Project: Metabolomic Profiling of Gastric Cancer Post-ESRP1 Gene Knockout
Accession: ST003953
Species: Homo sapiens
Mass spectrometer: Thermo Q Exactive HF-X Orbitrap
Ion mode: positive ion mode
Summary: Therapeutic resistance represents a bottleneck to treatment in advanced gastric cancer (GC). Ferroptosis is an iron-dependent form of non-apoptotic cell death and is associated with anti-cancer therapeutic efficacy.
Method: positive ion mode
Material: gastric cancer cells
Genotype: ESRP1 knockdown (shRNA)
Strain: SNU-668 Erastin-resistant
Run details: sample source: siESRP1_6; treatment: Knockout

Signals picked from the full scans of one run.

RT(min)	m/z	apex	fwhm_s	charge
2.75	399.0860	1.9e6	3	-
2.75	303.0579	1.8e6	5	-
2.75	139.0308	1.7e6	2	-
2.75	177.0909	1.6e6	7	-
2.75	328.0788	1.3e6	4	-
2.76	95.0495	3.7e6	7	-
2.76	313.1307	3.1e6	5	-
2.76	156.0764	1.5e6	4	-
2.76	89.0390	1.5e6	4	-
2.77	144.0654	3.1e6	5	-
2.77	214.0505	2.3e6	3	-
2.77	348.1758	2.3e6	6	-
2.77	391.1077	2.2e6	4	-
2.77	280.1286	1.5e6	4	-
2.77	260.0432	1.4e6	4	-
2.78	102.0916	1.3e7	16	-
2.78	103.1120	8.8e6	17	-
2.78	192.0688	5.4e6	5	-
2.78	79.0758	2.9e6	10	-
2.78	205.0910	9.5e5	3	-
2.79	376.1707	1.8e6	7	-
2.79	244.6571	1.6e6	3	-
2.79	279.6856	1.3e6	4	-
2.79	163.0752	1.6e6	75	-
2.79	396.8427	1.2e6	2	3
2.79	95.0859	1.2e6	33	-
2.79	137.1324	9.6e5	3	-
2.79	273.0712	8.2e5	4	-
2.80	88.0761	7.5e6	13	-
2.80	91.0577	4.0e6	2	-
2.80	274.6459	1.7e6	3	-
2.81	102.1280	8.2e6	37	-
2.81	201.0445	2.9e6	4	-
2.81	382.1950	1.2e6	3	-
2.81	444.2280	1.2e6	2	-
2.81	145.1222	1.2e6	40	-
2.81	115.0731	7.9e5	9	-
2.81	102.9705	7.8e5	27	-
2.82	394.2200	1.5e6	4	-
2.82	84.9601	1.2e6	75	-
